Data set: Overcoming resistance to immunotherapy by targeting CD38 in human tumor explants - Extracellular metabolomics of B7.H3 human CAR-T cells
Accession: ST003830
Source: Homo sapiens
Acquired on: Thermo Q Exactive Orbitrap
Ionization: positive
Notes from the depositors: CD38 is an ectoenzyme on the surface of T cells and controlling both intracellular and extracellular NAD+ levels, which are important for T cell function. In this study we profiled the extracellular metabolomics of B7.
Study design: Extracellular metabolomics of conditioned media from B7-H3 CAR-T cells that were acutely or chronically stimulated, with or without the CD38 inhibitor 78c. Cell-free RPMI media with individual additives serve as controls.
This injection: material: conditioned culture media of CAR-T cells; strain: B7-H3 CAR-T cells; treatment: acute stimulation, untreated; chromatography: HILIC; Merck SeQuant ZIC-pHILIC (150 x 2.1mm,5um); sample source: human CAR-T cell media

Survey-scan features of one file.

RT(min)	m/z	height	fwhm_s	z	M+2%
10.20	232.129	4.3e5	10	-	-
10.20	250.051	4.2e5	40	-	-
10.22	292.103	2.7e6	15	1	-
10.22	172.072	1.6e6	13	1	-
10.22	273.130	5.8e5	10	-	-
10.22	332.095	3.1e5	9	-	-
10.22	192.033	2.9e5	17	-	-
10.22	299.135	2.8e5	17	-	-
10.24	188.053	2.7e6	16	-	-
10.24	166.063	1.8e6	16	-	-
10.24	275.135	1.6e6	10	1	-
10.24	148.072	7.6e5	9	-	-
10.24	190.082	6.1e5	10	-	-
10.24	155.107	4.3e5	76	-	-
10.24	234.109	4.1e5	12	-	-
10.24	381.079	3.6e5	17	-	-
10.24	274.092	2.6e5	23	-	-
10.26	298.101	2.4e6	9	1	-
10.26	383.085	9.3e5	9	-	-
10.26	314.075	8.4e5	9	-	-
10.26	244.048	8.2e5	15	-	-
10.26	361.102	6.8e5	13	-	-
10.26	277.029	4.3e5	9	-	-
10.26	166.047	3.7e5	10	-	-
10.26	382.088	3.2e5	5	-	-
10.26	377.159	2.8e5	13	-	-
10.26	303.177	2.7e5	7	-	-
10.28	270.045	2.7e6	18	-	-
10.28	263.135	2.1e6	12	1	-
10.28	269.048	7.8e5	17	-	-
10.28	192.068	6.8e5	17	-	-
10.28	249.145	2.8e5	8	-	-
10.28	154.044	2.6e5	39	-	-
10.30	175.083	1.1e6	10	-	-
10.30	255.047	8.3e5	12	-	-
10.30	339.121	6.3e5	16	-	-
10.30	348.022	4.6e5	18	-	-
10.30	324.059	4.5e5	14	-	-
10.30	112.051	4.5e5	17	-	-
10.30	343.161	3.3e5	9	-	-
10.30	277.116	3.0e5	9	-	-
10.32	130.159	1.7e6	107	-	-
10.32	123.040	1.2e6	76	-	-
10.32	305.146	1.1e6	12	-	-
10.32	320.035	5.5e5	16	-	-
10.32	247.129	4.8e5	8	-	-
10.32	259.092	4.0e5	17	-	-
10.32	284.197	2.6e5	22	-	-
10.34	262.038	1.5e6	14	1	-
10.34	294.130	7.2e5	24	-	-
10.34	245.113	5.5e5	16	-	-
10.34	109.101	4.4e5	125	-	-
10.34	279.155	3.6e5	22	-	-
10.34	72.044	3.5e5	17	-	-
10.34	304.187	3.3e5	12	-	-
10.34	142.050	2.7e5	21	-	-
10.36	360.150	1.3e6	24	-	-
10.36	167.068	1.3e6	20	-	-
10.36	190.108	1.3e6	75	-	-
10.36	144.982	1.1e6	97	-	-
10.36	166.016	5.3e5	12	-	-
10.36	166.130	4.7e5	12	-	-
10.36	316.125	4.4e5	14	-	-
10.36	166.083	4.3e5	17	-	-
10.36	845.435	2.9e5	5	-	-
10.36	156.987	2.8e5	14	-	-
10.36	216.033	2.7e5	7	-	-
10.37	74.097	5.6e5	132	-	-
10.37	146.981	5.4e5	40	-	-
10.37	306.082	2.6e5	32	-	-
10.39	202.180	4.7e5	145	-	-
10.39	122.081	2.9e5	33	-	-
10.39	214.970	2.6e5	8	-	-
10.41	307.161	3.2e5	20	-	-
10.43	228.196	8.6e5	147	-	-
10.43	170.056	6.1e5	9	-	-
10.43	174.998	4.9e5	17	-	-
10.43	188.067	4.5e5	10	-	-
10.43	329.047	3.3e5	10	-	-
10.43	235.057	3.0e5	16	-	-
10.45	258.110	3.1e6	5	-	-
10.45	171.077	2.4e6	5	-	-
10.45	291.119	2.4e6	5	-	-
10.45	133.061	2.1e6	12	-	-
10.45	239.139	1.9e6	210	-	-
10.45	318.130	1.4e6	5	-	-
10.45	428.084	1.3e6	5	-	-
10.45	295.114	1.2e6	5	-	-
10.45	268.103	9.7e5	13	-	-
10.45	242.077	8.2e5	5	-	-
10.45	149.024	7.9e5	142	-	-
10.45	255.009	7.9e5	15	-	-
10.45	324.129	7.7e5	5	-	-
10.45	250.092	7.4e5	20	-	-
10.45	229.119	7.1e5	6	-	-
10.45	194.118	6.6e5	148	-	-
10.45	277.103	5.8e5	6	-	-
10.45	173.092	4.5e5	8	-	-
10.45	384.094	4.2e5	10	-	-
10.45	289.151	4.2e5	12	-	-
10.45	154.074	3.6e5	9	-	-
10.45	366.084	3.2e5	13	-	-
10.45	290.269	2.7e5	124	-	-
10.45	460.158	2.7e5	14	-	-
10.45	236.998	2.7e5	24	-	-
10.47	192.050	1.9e6	18	-	-
10.47	191.067	1.0e6	16	-	-
10.47	254.087	8.5e5	8	-	-
10.47	332.045	5.7e5	15	-	-
10.47	442.100	4.3e5	10	-	-
10.47	323.108	3.2e5	10	-	-
10.47	410.074	3.2e5	9	-	-
10.49	233.027	1.0e6	12	-	-
10.49	317.146	9.9e5	13	-	-
10.49	275.087	9.9e5	10	-	-
10.49	215.114	7.4e5	13	-	-
10.49	236.077	6.3e5	22	-	-
10.49	174.040	4.9e5	20	-	-
10.49	441.064	4.1e5	16	-	-
10.49	922.111	3.2e5	13	-	-
10.49	172.097	2.6e5	113	-	-
10.51	76.076	3.3e5	18	-	-
10.51	495.033	2.6e5	7	-	-
10.53	231.098	2.1e6	13	1	-
10.53	206.066	4.9e5	13	-	-
10.53	228.062	4.8e5	10	-	-
10.53	301.151	2.9e5	14	-	-
10.55	278.087	3.0e6	14	-	-
10.55	261.156	8.3e5	8	-	-
10.55	240.929	4.6e5	10	-	-
10.55	280.984	3.6e5	7	-	-
10.55	303.177	3.4e5	8	-	-
10.57	296.098	2.9e6	14	1	-
10.57	309.129	2.8e6	5	-	-
10.57	278.987	2.6e6	9	-	-
10.57	371.058	6.9e5	7	-	-
10.57	525.020	6.0e5	7	-	-
10.57	271.027	3.7e5	9	-	-
10.57	304.027	3.4e5	9	-	-
10.57	242.284	2.9e5	20	-	-
10.57	245.125	2.6e5	14	-	-
10.59	151.984	2.2e6	10	-	-
10.59	120.011	1.7e6	8	-	-
10.59	122.027	1.6e6	23	-	-
10.59	284.995	1.2e6	10	-	-
10.59	74.024	9.7e5	7	-	-
10.59	481.055	9.7e5	8	-	-
10.59	195.026	9.2e5	8	-	-
10.59	251.041	8.3e5	8	-	-
10.59	285.021	7.9e5	10	-	-
10.59	245.023	7.4e5	9	-	-
10.59	177.999	6.5e5	10	-	-
10.59	153.999	6.1e5	9	-	-
10.59	196.010	4.5e5	9	-	-
10.59	248.042	4.4e5	6	-	-
10.59	224.004	3.7e5	9	-	-
10.59	152.991	3.4e5	7	-	-
10.59	257.125	3.3e5	10	-	-
10.59	187.071	2.9e5	9	-	-
10.59	230.077	2.7e5	7	-	-
10.61	232.140	3.8e5	6	-	-
10.61	279.090	3.5e5	13	-	-
10.61	193.010	3.1e5	8	-	-
10.62	318.202	1.0e6	9	-	-
10.64	293.098	6.5e5	8	-	-
10.64	164.056	4.2e5	8	-	-
10.64	164.128	3.4e5	28	-	-
10.66	262.103	1.5e6	12	1	-
10.66	244.045	4.5e5	7	-	-
10.66	294.155	2.8e5	57	-	-
10.66	678.866	2.8e5	6	-	-
10.66	276.072	2.6e5	27	-	-
10.68	656.885	9.5e5	6	-	-
10.70	203.007	5.1e5	17	-	-
10.70	218.066	3.4e5	37	-	-
10.72	314.108	2.7e6	13	1	-
10.72	112.039	1.2e6	9	-	-
10.72	256.928	1.0e6	12	-	-
10.72	414.885	7.5e5	12	-	-
10.72	276.155	5.7e5	13	-	-
10.72	357.934	4.8e5	12	-	-
10.72	232.082	4.5e5	25	-	-
10.72	214.071	3.1e5	21	-	-
10.74	336.894	2.3e6	13	1	-
10.74	98.984	1.3e6	9	-	-
10.74	433.887	1.1e6	12	-	-
10.74	140.011	5.3e5	9	-	-
10.76	400.901	1.3e6	10	-	-
10.76	399.905	3.5e5	10	-	-
10.76	156.066	2.6e5	84	-	-
10.78	128.034	5.6e5	16	-	-
10.78	556.794	3.6e5	13	-	-
10.80	248.137	4.9e5	14	-	-
10.80	269.122	4.6e5	13	-	-
10.80	620.800	4.0e5	12	-	-
10.80	333.082	3.1e5	15	-	-
10.80	148.043	3.1e5	23	-	-
10.80	476.828	2.9e5	16	-	-
10.82	438.843	2.0e6	15	1	-
10.82	248.088	2.6e5	12	-	-
